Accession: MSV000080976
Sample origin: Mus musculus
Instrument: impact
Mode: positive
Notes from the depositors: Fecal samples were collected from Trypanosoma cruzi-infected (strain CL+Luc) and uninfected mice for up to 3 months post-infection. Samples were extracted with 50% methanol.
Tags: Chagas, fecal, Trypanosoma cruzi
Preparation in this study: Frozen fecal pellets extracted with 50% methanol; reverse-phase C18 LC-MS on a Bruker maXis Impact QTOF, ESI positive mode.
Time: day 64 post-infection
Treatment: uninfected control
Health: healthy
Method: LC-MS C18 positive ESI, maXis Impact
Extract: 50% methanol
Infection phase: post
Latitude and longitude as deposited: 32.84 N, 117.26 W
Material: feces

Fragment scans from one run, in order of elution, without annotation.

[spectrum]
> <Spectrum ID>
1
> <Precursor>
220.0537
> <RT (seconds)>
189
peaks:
115.060 859;
116.062 577;
117.059 577;
128.053 2578;
130.070 2141;
131.052 517;
132.084 4785;
133.090 759;
142.070 1838;
143.078 1993;
144.048 671;
145.056 2093;
146.063 5541;
159.093 2168;
160.080 9999;
161.082 1531;
162.057 557;
170.064 1174;
202.021 1074;
202.087 906;
204.032 550

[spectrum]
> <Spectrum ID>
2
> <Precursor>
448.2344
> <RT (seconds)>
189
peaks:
70.070 2368;
86.101 6205;
110.074 1798;
120.085 5248;
129.107 1743;
136.079 2697;
141.107 2634;
143.121 2492;
146.064 2191;
150.061 3322;
156.080 1858;
159.095 3733;
173.132 4301;
183.117 2715;
187.111 1708;
187.147 2073;
200.143 1990;
201.127 9999;
215.140 2607;
229.121 2361;
263.141 9408;
264.146 1681

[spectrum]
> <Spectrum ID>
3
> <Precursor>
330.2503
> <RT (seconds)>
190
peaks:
70.070 2043;
72.086 2842;
86.101 9999;
87.105 474;
110.075 509;
118.090 613;
120.084 487;
136.080 586;
169.138 903;
185.169 5288;
186.173 416;
213.163 735;
215.143 2776;
217.158 1715;
229.158 839;
231.174 871

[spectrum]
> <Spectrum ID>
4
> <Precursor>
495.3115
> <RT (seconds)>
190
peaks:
100.080 1080;
112.116 1835;
129.143 1507;
155.122 2787;
213.094 687;
225.094 1731;
229.206 752;
253.090 801;
271.100 737;
324.161 616;
350.177 1536;
368.189 538;
421.214 2986;
422.218 969;
438.241 524;
452.257 3303;
453.260 1098;
466.272 9999;
467.276 3435;
468.278 519;
478.272 3835;
479.275 1325

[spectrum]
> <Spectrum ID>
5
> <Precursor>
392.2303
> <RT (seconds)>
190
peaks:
70.071 2207;
72.086 1294;
86.102 3925;
110.075 1753;
120.085 2815;
129.106 1223;
130.091 1135;
136.080 2352;
159.095 782;
165.059 816;
166.063 905;
166.089 1227;
182.086 1415;
183.152 1060;
185.168 2834;
216.092 3623;
240.092 1765;
263.141 748;
279.137 9999;
280.141 1733;
295.166 758;
300.110 2160

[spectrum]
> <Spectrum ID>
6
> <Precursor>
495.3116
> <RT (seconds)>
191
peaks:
84.086 700;
100.080 1379;
112.116 2383;
129.142 1560;
155.122 3553;
213.094 742;
225.094 2547;
229.205 952;
253.088 1206;
271.099 939;
324.162 782;
350.177 1713;
368.188 629;
421.214 3834;
422.217 1181;
438.240 602;
452.256 3146;
453.259 986;
466.272 9999;
467.275 3523;
478.271 4451;
479.275 1571

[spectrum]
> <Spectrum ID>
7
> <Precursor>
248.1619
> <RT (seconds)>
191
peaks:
84.086 1301;
91.059 1093;
103.058 622;
104.066 511;
107.053 1094;
112.116 2268;
113.075 1202;
119.053 701;
120.061 1021;
129.143 497;
131.053 1135;
155.122 5825;
156.125 520;
179.088 639;
182.076 734;
197.099 518;
207.084 534;
210.070 1616;
211.077 526;
225.094 9999;
226.097 1459;
229.205 435

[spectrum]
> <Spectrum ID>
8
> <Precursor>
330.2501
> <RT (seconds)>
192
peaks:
70.071 1476;
72.086 3735;
84.086 657;
86.101 9999;
87.104 685;
110.076 1853;
120.084 1208;
136.079 723;
155.121 1677;
170.063 651;
185.168 7026;
186.171 666;
213.163 881;
215.143 1523;
217.157 664;
225.094 3610;
226.097 655;
229.159 672;
229.206 991;
231.173 2169;
248.154 1256;
268.132 1575

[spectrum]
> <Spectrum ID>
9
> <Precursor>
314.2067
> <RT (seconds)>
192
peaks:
70.071 3137;
84.085 911;
86.100 9999;
102.059 1350;
110.075 2719;
116.074 1207;
120.086 992;
123.048 936;
137.064 2776;
140.086 2212;
151.054 1133;
156.080 1052;
158.096 1699;
162.057 932;
170.119 897;
175.122 6860;
197.132 1013;
212.142 890;
215.142 4101;
255.149 6132;
268.132 1175;
272.174 3266

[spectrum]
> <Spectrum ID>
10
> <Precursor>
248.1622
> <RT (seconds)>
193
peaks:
84.085 1534;
91.058 1084;
103.059 649;
104.066 615;
107.053 1114;
112.116 2455;
113.075 1372;
119.053 908;
120.061 992;
129.142 444;
131.053 1199;
155.122 6020;
156.124 518;
179.089 764;
182.075 807;
197.099 551;
207.084 601;
210.071 1665;
211.077 512;
225.094 9999;
226.097 1426

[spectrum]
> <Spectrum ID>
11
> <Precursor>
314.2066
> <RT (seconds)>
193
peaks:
70.071 4433;
84.049 1766;
84.087 1147;
86.102 9999;
102.059 1466;
110.076 4697;
116.074 1711;
120.085 1141;
129.107 1555;
130.091 1586;
136.080 1549;
137.062 2571;
158.096 2036;
158.118 1321;
162.057 1573;
169.135 1267;
175.122 6913;
215.143 4216;
243.138 1255;
255.148 5580;
271.109 1651;
272.173 2768

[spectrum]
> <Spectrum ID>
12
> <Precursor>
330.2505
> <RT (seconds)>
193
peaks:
70.071 951;
72.086 8476;
84.086 709;
86.101 5981;
110.075 2715;
111.077 569;
120.085 873;
128.111 812;
130.068 649;
130.092 569;
132.105 751;
136.079 744;
156.081 742;
171.153 9999;
172.157 838;
173.132 4838;
185.167 1304;
199.147 2137;
215.141 1490;
229.160 586;
231.174 2401;
248.159 569

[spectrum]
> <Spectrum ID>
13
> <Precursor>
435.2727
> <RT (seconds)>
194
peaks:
70.070 3103;
72.086 1998;
84.085 1699;
86.101 8881;
120.085 3005;
129.106 3508;
130.090 2527;
136.080 1658;
147.117 2424;
159.093 1511;
173.133 1609;
185.168 9999;
199.111 8061;
204.137 5634;
215.142 2341;
227.106 9872;
283.143 1405;
301.152 2761;
318.180 5380;
329.185 2888;
340.188 2235;
431.262 3271

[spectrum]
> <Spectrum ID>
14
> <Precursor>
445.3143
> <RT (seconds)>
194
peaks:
70.070 1520;
86.101 9999;
110.075 1284;
120.084 2435;
127.091 2033;
132.107 1407;
141.106 1876;
155.087 1378;
157.138 1854;
185.095 1269;
185.169 2448;
186.127 5141;
187.111 2815;
197.131 1623;
199.183 2341;
200.142 1533;
201.125 1343;
215.142 7963;
216.147 1379;
227.179 1664;
229.157 5097;
243.138 2749

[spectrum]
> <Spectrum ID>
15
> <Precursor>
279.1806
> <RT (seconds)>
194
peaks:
69.075 583;
86.101 9999;
120.085 5336;
121.089 468;
166.090 1142;
191.075 428

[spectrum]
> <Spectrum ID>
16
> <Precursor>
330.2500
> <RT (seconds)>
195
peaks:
72.086 7382;
86.101 3210;
110.075 1135;
128.112 583;
132.105 1290;
171.153 9999;
172.156 829;
173.132 2878;
185.168 1149;
199.147 1191;
231.173 2276

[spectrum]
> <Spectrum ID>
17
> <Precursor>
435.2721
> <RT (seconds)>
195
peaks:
70.070 3635;
72.086 2861;
84.085 1892;
86.101 9999;
110.075 2120;
120.085 5639;
129.106 3581;
130.090 2040;
141.106 1822;
147.116 2649;
159.095 3654;
173.133 1599;
185.169 8437;
187.111 1985;
199.111 7314;
204.138 5551;
215.141 5737;
227.106 8393;
301.154 2920;
318.179 4748;
329.185 3669;
431.263 2101

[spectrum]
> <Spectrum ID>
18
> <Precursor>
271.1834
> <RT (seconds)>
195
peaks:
84.086 1636;
107.053 9999;
108.056 648;
112.116 4294;
113.074 1078;
121.069 676;
129.142 737;
133.069 429;
134.075 469;
135.048 1606;
148.055 871;
150.071 5327;
151.077 824;
155.122 5248;
163.079 2121;
165.095 2264;
191.074 4318;
192.076 463;
197.132 424;
206.120 1223;
229.205 544

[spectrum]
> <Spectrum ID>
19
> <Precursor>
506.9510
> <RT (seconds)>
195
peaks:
70.071 2800;
86.101 8979;
110.076 3125;
120.085 6308;
134.064 3503;
136.080 6874;
151.091 3962;
177.105 4892;
195.079 3996;
200.143 5078;
215.142 3733;
221.095 5995;
223.158 2964;
244.135 6523;
245.151 3012;
247.114 5571;
260.108 3286;
279.137 5317;
289.142 9999;
317.137 3137;
342.168 6191;
374.192 4487

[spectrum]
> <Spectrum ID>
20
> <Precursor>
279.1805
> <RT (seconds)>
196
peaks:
69.074 784;
86.101 9999;
110.074 437;
120.085 5952;
121.089 576;
163.079 622;
166.090 1328;
191.074 1203

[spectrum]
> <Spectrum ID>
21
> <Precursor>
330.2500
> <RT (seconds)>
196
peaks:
70.071 985;
72.086 9999;
73.089 531;
84.085 679;
86.101 4794;
107.053 499;
110.076 2093;
120.084 1417;
128.110 792;
130.091 810;
132.106 1091;
136.078 871;
159.095 1086;
171.153 9633;
172.154 980;
173.132 3537;
185.168 2110;
199.147 1113;
215.143 640;
231.174 2048;
240.100 503;
268.099 1103

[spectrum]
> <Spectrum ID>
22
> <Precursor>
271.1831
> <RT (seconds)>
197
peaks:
84.086 1865;
105.075 523;
107.053 9999;
108.057 704;
110.074 555;
112.116 3818;
113.075 1355;
121.069 628;
129.144 521;
134.075 537;
135.049 1529;
148.056 799;
150.071 5551;
151.077 825;
155.122 5009;
163.078 1882;
165.094 2298;
191.073 4201;
197.131 520;
206.122 978;
212.180 603;
229.204 505

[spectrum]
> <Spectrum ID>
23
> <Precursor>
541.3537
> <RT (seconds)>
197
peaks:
70.070 1190;
86.101 2904;
112.116 1165;
120.085 1611;
129.105 1362;
129.143 1545;
136.079 2773;
157.138 1366;
185.168 2171;
191.074 9999;
192.078 2145;
200.142 1433;
201.127 1705;
213.163 2984;
215.143 2295;
244.132 3208;
248.132 1863;
319.205 1267;
362.249 1396;
377.257 4048;
378.259 1195;
458.264 1226

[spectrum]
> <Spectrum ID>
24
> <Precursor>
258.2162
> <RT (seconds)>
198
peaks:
95.090 507;
222.188 3847;
223.191 457;
240.199 9999;
241.202 1097

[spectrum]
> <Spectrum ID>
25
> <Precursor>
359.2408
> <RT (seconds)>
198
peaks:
70.070 820;
86.101 7690;
87.060 699;
98.028 778;
110.075 832;
120.083 1156;
129.106 702;
132.106 1761;
138.095 834;
141.106 5678;
155.122 7109;
166.090 2127;
183.116 4231;
187.111 1256;
188.074 934;
200.143 9999;
201.128 1655;
212.094 1649;
228.137 717;
229.122 1422;
229.158 3247;
246.148 894

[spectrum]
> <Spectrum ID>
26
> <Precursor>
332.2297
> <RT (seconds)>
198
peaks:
86.101 4733;
120.084 603;
128.111 1590;
173.132 9999;
174.135 695

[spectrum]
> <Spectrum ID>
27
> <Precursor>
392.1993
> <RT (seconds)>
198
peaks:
70.071 2300;
86.101 2597;
102.058 721;
104.057 2236;
110.075 1121;
116.075 643;
120.084 5253;
129.105 953;
132.106 1266;
136.079 9999;
159.096 1315;
166.091 740;
170.067 742;
183.153 742;
188.077 4672;
197.131 1031;
201.127 995;
229.158 8627;
230.160 920;
233.099 2253;
233.131 906;
243.136 1766

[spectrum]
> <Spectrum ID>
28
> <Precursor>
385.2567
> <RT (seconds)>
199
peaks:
70.071 4182;
72.086 2226;
84.086 2212;
86.101 7919;
110.076 4458;
120.084 4780;
121.068 2944;
129.107 9125;
136.080 9999;
143.121 3672;
147.118 1755;
156.080 1876;
157.100 2441;
157.137 1842;
159.096 2885;
193.102 2407;
215.141 3794;
220.992 4370;
225.102 1648;
229.157 8661;
239.003 7724;
351.036 2320

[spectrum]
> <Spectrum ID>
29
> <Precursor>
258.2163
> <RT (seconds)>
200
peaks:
81.075 417;
95.090 406;
110.075 430;
112.117 492;
120.085 768;
155.122 796;
222.189 3891;
225.093 792;
240.199 9999;
241.201 1026

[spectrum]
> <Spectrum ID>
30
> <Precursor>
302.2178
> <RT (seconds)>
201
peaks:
84.086 611;
86.101 9999;
87.104 619;
120.085 2171;
129.107 1202;
132.106 1871;
143.122 8925;
144.124 667;
171.117 513;
189.127 571

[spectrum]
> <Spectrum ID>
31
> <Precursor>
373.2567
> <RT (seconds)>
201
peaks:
83.065 797;
84.049 1537;
86.101 9999;
101.076 1376;
110.075 773;
120.085 898;
129.070 1841;
131.122 2827;
132.106 2966;
146.064 839;
152.111 1012;
169.137 782;
196.148 4462;
197.133 6518;
198.135 784;
208.100 909;
214.159 2076;
224.144 1262;
242.154 6142;
243.137 2988;
260.165 737;
315.174 904

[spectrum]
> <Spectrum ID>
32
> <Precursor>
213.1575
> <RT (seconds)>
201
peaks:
79.059 1678;
81.075 513;
83.053 419;
91.059 771;
93.074 3112;
95.054 418;
105.049 697;
107.090 1525;
133.105 1245;
135.121 9999;
136.125 628;
149.136 757

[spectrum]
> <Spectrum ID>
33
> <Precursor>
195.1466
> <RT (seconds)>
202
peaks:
77.044 407;
79.059 1278;
83.054 610;
91.059 909;
93.073 2666;
105.049 1359;
105.073 580;
107.053 517;
107.090 2090;
133.104 1313;
135.049 465;
135.121 9999;
136.124 550

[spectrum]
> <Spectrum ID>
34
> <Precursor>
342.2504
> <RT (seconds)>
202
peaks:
70.070 1836;
86.101 3547;
110.075 503;
116.074 401;
120.085 457;
132.107 498;
142.127 454;
183.152 679;
187.148 2135;
199.185 754;
211.148 424;
229.158 9999;
230.162 796

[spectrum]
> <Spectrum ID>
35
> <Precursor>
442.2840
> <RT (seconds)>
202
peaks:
72.086 478;
107.053 1003;
149.064 433;
205.137 1800;
206.121 9999;
207.124 1390;
220.137 753;
223.148 485;
276.210 1302;
277.195 1678;
294.221 1200;
425.246 962

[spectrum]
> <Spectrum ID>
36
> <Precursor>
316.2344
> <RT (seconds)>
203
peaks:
86.101 9999;
87.105 475;
110.075 402;
120.085 698;
132.106 3203;
146.063 477;
157.138 4824;
185.133 632;
188.075 1114;
203.143 1673

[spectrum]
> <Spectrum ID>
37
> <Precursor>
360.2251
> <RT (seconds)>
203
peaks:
70.070 2632;
84.087 780;
86.101 9999;
88.044 760;
104.057 973;
110.076 1165;
120.085 4152;
132.106 1950;
141.106 4397;
155.122 4702;
156.107 2822;
166.091 1500;
169.137 900;
172.120 1952;
183.116 3112;
200.143 4118;
201.127 8666;
215.143 3235;
217.140 1676;
229.122 1002;
263.142 4328;
289.130 812

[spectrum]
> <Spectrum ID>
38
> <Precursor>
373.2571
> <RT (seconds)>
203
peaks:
84.049 883;
86.101 9999;
102.060 669;
110.075 779;
116.075 1666;
120.085 3874;
129.070 775;
132.087 1050;
132.106 2878;
143.122 1597;
157.140 808;
159.096 1249;
196.147 752;
197.132 5273;
198.133 864;
215.143 2866;
225.127 742;
242.153 1719;
243.137 3596;
252.141 864;
312.164 702;
315.172 1084

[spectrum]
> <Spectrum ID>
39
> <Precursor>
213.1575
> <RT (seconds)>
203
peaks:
79.059 2378;
81.073 825;
83.054 633;
91.059 1142;
93.074 2788;
95.054 1025;
97.070 644;
105.049 516;
105.074 1767;
107.054 491;
107.090 2505;
109.069 1266;
110.073 436;
111.085 480;
131.089 465;
133.106 2697;
134.107 782;
135.121 9999;
136.124 738;
149.138 836;
151.115 1262;
177.130 564

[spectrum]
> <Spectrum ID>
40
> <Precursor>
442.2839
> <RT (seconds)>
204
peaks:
72.086 549;
107.053 1245;
149.063 489;
205.137 1830;
206.121 9999;
207.124 1448;
220.137 742;
223.147 441;
276.210 1202;
277.195 1625;
294.221 1079;
425.246 828

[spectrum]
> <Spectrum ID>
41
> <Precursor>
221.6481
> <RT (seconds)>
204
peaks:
107.054 4724;
116.054 805;
134.064 1258;
144.049 1908;
148.043 607;
162.059 9999;
163.062 1131;
206.121 879

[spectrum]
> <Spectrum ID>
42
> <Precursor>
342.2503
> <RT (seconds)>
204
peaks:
70.071 2920;
86.101 8700;
110.075 839;
132.106 583;
156.080 641;
183.153 2658;
185.168 895;
187.150 539;
199.184 1784;
211.147 406;
229.158 9999;
230.161 799;
231.171 1093;
233.153 431;
245.189 487

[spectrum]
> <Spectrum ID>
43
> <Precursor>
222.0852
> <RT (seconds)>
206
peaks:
107.053 805;
116.053 795;
134.064 1182;
144.049 1755;
148.043 694;
162.059 9999;
163.062 729

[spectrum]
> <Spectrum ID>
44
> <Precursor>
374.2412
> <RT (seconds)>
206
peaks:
84.049 998;
86.101 9999;
87.105 505;
102.059 1672;
116.075 1176;
120.085 3449;
132.105 2988;
136.080 595;
143.122 476;
157.137 1953;
197.132 3891;
198.134 430;
215.142 3691;
225.125 479;
233.169 631;
242.153 560;
243.137 6601;
244.140 801

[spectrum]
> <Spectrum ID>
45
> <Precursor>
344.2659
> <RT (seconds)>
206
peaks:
70.070 2571;
72.086 1742;
86.101 9999;
87.104 582;
132.106 769;
183.153 1930;
185.168 5698;
186.171 525;
187.148 749;
199.184 491;
213.163 660;
229.158 8461;
230.161 1078;
231.171 492;
245.190 925

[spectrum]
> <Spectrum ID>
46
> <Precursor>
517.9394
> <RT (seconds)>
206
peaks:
86.101 5703;
130.069 3296;
134.064 1743;
136.079 2876;
143.122 1870;
159.095 9999;
177.103 2088;
180.069 1745;
195.080 2937;
199.184 4174;
201.127 2578;
215.141 2374;
221.096 3957;
227.178 3405;
229.158 1799;
257.117 2644;
267.100 2134;
289.143 6923;
317.138 1870;
342.169 2827;
374.194 3784;
392.207 1971

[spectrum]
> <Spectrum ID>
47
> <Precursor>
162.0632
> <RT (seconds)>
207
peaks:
89.044 2634;
105.048 557;
116.053 9999;
117.058 767;
118.070 1593;
120.047 484;
130.068 1720;
131.072 855;
132.089 459;
134.064 1803;
143.075 2115;
144.049 2927;
145.052 596

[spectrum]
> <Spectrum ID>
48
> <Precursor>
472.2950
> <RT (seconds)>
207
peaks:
72.086 862;
107.053 759;
137.064 2052;
179.074 459;
205.137 1382;
206.121 8686;
207.124 1288;
220.136 701;
223.148 449;
235.147 1839;
236.131 9999;
237.135 1526;
250.147 682;
253.158 534;
276.210 1133;
277.194 1608;
294.220 1167;
306.220 1621;
307.205 1708;
324.231 1211;
455.256 1809;
456.259 621

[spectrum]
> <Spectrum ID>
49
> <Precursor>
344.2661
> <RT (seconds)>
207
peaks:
70.071 2104;
72.086 2032;
86.101 9999;
87.104 472;
132.105 612;
183.153 801;
185.168 5375;
186.171 619;
187.148 625;
199.185 651;
213.162 465;
229.158 8466;
230.162 1066;
245.189 1033

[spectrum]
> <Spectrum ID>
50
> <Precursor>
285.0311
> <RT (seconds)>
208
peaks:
92.054 6288;
108.049 9999;
109.052 627;
110.065 804;
120.060 581;
130.020 1121;
156.015 9994;
157.018 429

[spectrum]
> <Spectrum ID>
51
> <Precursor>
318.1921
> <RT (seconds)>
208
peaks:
86.101 1490;
120.085 611;
130.068 1470;
132.085 3723;
142.069 522;
144.085 3635;
146.064 601;
157.138 602;
159.096 9999;
160.082 606;
160.098 897;
170.064 2004;
188.075 1860;
245.138 889

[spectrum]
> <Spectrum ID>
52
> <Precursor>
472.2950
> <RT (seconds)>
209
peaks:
72.086 979;
107.053 906;
137.063 2337;
179.074 464;
205.137 1517;
206.121 9125;
207.124 1313;
220.136 757;
223.147 466;
235.147 1996;
236.131 9999;
237.134 1610;
250.147 682;
253.157 471;
276.210 1120;
277.194 1612;
294.220 1170;
306.220 1484;
307.205 1653;
324.231 1045;
455.256 1623;
456.259 538

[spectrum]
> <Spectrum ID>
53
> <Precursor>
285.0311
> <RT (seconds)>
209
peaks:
92.054 7016;
93.057 430;
108.049 9999;
109.052 469;
110.064 861;
120.060 571;
130.020 1161;
156.015 9569;
157.019 472

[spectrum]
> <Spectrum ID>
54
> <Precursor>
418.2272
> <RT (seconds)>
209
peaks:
86.101 1517;
120.085 597;
130.069 3567;
132.084 3769;
132.106 1406;
134.064 791;
136.079 679;
142.068 930;
143.122 1012;
159.096 9999;
160.098 1180;
170.063 5068;
171.067 695;
177.106 1235;
180.070 665;
187.148 853;
189.127 645;
195.081 1092;
221.095 1575;
257.114 785;
267.100 628;
289.143 1964

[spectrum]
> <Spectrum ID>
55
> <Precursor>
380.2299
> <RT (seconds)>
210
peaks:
74.065 759;
86.101 2766;
101.077 680;
110.076 614;
120.085 1794;
142.126 1949;
143.122 857;
166.090 875;
187.147 9999;
188.149 905;
215.142 438;
221.132 629;
267.137 607

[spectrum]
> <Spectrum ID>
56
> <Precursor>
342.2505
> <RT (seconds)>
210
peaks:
70.070 2357;
72.086 2069;
86.101 9999;
110.075 724;
120.085 1438;
132.106 923;
156.081 1481;
183.153 1083;
185.168 6166;
213.164 719;
229.157 9076;
230.163 850;
231.174 1527

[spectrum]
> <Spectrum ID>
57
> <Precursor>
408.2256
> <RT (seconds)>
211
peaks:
84.049 1434;
86.101 9999;
102.059 2164;
110.074 809;
120.085 8022;
147.115 767;
157.081 685;
158.066 705;
159.095 878;
166.090 9091;
167.091 874;
183.152 1217;
186.094 1008;
203.070 661;
215.142 5717;
230.131 832;
231.115 5429;
232.117 928;
243.136 1949;
277.121 6718;
278.125 1173;
293.087 743

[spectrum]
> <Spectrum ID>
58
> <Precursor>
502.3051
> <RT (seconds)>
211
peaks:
72.086 415;
137.063 1705;
179.074 402;
235.147 1708;
236.131 9999;
237.134 1557;
250.147 740;
253.157 679;
279.136 928;
306.220 1850;
307.205 2110;
308.208 483;
324.231 1452;
485.266 1083

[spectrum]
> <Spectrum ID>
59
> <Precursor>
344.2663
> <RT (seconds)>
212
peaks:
72.086 3125;
86.101 9999;
87.104 508;
120.085 723;
132.105 773;
185.169 5810;
186.171 530;
199.184 581;
213.164 786;
229.157 602;
231.173 567;
245.189 1637

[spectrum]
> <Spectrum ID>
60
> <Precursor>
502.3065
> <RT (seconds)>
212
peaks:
72.086 514;
86.101 585;
137.064 1872;
229.158 468;
235.147 1872;
236.131 9999;
237.134 1691;
250.147 775;
253.157 634;
279.137 1666;
306.220 1628;
307.205 2215;
308.206 440;
324.230 1384;
485.266 994

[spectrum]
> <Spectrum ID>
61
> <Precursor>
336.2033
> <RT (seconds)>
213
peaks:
70.071 667;
86.101 5512;
119.077 1090;
120.085 6694;
121.090 655;
130.069 570;
136.068 534;
143.077 458;
143.122 9999;
144.124 776;
158.100 2405;
159.093 700;
166.089 1357;
176.110 7177;
177.112 897;
222.153 776;
240.161 868;
320.194 485

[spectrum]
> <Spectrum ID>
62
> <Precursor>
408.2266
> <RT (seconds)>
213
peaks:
70.070 1345;
84.049 1698;
86.101 9999;
102.059 2373;
110.076 2531;
120.085 9237;
121.087 1289;
129.107 1248;
136.080 2368;
156.081 1089;
159.096 2502;
166.090 7084;
196.147 1514;
197.133 1427;
201.058 1693;
215.141 6420;
231.116 4670;
243.137 2378;
249.123 1084;
277.122 6020;
293.085 2291;
406.239 1105

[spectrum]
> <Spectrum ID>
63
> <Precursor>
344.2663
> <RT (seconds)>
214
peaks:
70.069 945;
72.086 3632;
84.086 541;
86.101 9999;
87.103 506;
110.076 1157;
116.074 461;
120.085 1551;
132.107 1000;
143.120 463;
156.082 550;
173.132 1197;
182.056 519;
185.169 4467;
187.148 433;
199.183 402;
213.164 632;
229.156 1242;
231.172 409;
245.189 1700
